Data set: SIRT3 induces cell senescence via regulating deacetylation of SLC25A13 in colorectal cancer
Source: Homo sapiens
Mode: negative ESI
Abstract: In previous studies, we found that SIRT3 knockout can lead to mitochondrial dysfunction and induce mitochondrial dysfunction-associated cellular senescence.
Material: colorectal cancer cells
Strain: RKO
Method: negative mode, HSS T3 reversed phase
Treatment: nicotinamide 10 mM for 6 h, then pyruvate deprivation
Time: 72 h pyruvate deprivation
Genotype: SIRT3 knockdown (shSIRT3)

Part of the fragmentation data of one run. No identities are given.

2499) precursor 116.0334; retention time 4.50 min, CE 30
59.0121 5
71.0483 3
72.0437 4
73.0277 100
74.0229 5
88.0384 3
98.0228 4
99.0068 9
99.9238 19
116.0335 13

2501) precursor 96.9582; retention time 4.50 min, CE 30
78.9572 100
96.9582 43

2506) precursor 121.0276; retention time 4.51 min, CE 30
66.0331 1
94.0279 18
108.0197 1
121.0276 100

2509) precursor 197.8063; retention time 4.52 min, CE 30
61.9866 35
103.9183 68
122.8923 21
123.9001 21
141.9106 60
153.8981 41
160.8402 38
162.8373 88
169.9057 11
197.8063 100

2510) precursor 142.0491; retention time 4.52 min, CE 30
71.0484 6
99.0430 10
115.0372 5
123.8999 7
132.0781 5
142.0491 100

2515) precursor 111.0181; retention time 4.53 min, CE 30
50.8963 1
67.0170 1
67.0282 1
68.0122 1
69.9281 1
70.0278 1
84.0438 1
111.0181 100

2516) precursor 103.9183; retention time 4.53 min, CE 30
59.0119 2
68.9091 2
68.9130 1
72.9913 6
75.0069 4
87.9233 3
103.9183 100

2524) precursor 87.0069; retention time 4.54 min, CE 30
57.0541 2
59.0120 3
77.0192 2
87.0069 100

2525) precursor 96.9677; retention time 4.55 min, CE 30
78.9572 100
96.9678 20

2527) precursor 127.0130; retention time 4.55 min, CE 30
82.0280 16
83.0482 6
84.0436 9
85.0279 6
86.0230 7
127.0129 100

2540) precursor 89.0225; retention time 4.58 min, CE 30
60.9913 23
71.0120 3
87.0069 2
89.0225 100

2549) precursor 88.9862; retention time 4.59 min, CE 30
59.0120 5
60.9913 100
71.0120 12
87.0070 10
88.9862 59

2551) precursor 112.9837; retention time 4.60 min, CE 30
68.9939 100
69.0327 22
71.0120 4
85.0274 18

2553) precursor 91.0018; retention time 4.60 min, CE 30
62.9955 100
65.0127 93
73.0285 41

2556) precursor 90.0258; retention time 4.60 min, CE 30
60.9913 13
61.9948 9
62.9955 3
71.0225 2
88.0099 2
90.0258 100

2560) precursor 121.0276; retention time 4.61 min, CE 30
66.0331 1
93.0329 1
94.0279 19
108.0197 1
121.0276 100

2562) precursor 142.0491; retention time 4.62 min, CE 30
55.9167 4
99.0434 10
114.0539 6
142.0489 100

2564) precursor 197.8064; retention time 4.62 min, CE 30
61.9866 32
103.9183 65
122.8924 17
123.9001 21
141.9107 57
153.8980 45
160.8402 31
162.8373 84
169.9057 10
197.8063 100

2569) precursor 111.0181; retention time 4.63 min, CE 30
62.0869 1
63.9887 1
67.0169 1
67.0284 1
68.0123 1
69.9257 1
69.9290 1
83.0484 1
111.0181 100

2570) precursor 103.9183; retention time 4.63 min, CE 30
59.0119 3
68.9107 3
72.9913 9
75.0069 7
87.9235 3
98.9064 1
103.9183 100

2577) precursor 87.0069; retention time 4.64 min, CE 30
57.4794 2
59.0120 3
63.9753 2
69.3890 8
69.3926 2
81.2128 2
87.0069 100

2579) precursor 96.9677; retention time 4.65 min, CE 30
78.9572 100
96.9678 18

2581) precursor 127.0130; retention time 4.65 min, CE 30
68.1001 33
72.0930 4
74.0462 4
82.0278 20
83.0481 5
84.0435 5
99.0071 5
127.0130 100

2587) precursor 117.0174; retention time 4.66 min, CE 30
59.0122 5
71.0482 3
72.0072 5
73.0277 100
74.0229 9
74.0310 4
99.0069 9
99.9240 12
117.0175 24

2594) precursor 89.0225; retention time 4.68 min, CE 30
59.0119 1
60.9913 24
71.0119 3
87.0069 2
89.0225 100

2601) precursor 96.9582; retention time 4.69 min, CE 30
78.9572 100
96.9582 44

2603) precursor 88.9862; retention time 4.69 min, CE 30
59.0120 5
60.9913 100
71.0119 11
87.0069 8
88.9861 57

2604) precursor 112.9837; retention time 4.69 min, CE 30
68.9939 100
69.0328 21
85.0276 18
112.9837 3

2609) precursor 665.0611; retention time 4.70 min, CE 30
230.9517 95
256.9676 8
262.9464 12
326.0074 23
341.9833 7
358.9868 21
359.9937 100
360.9938 10
391.9664 19
665.0621 56

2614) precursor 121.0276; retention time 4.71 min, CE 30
66.0330 1
94.0280 18
121.0276 100
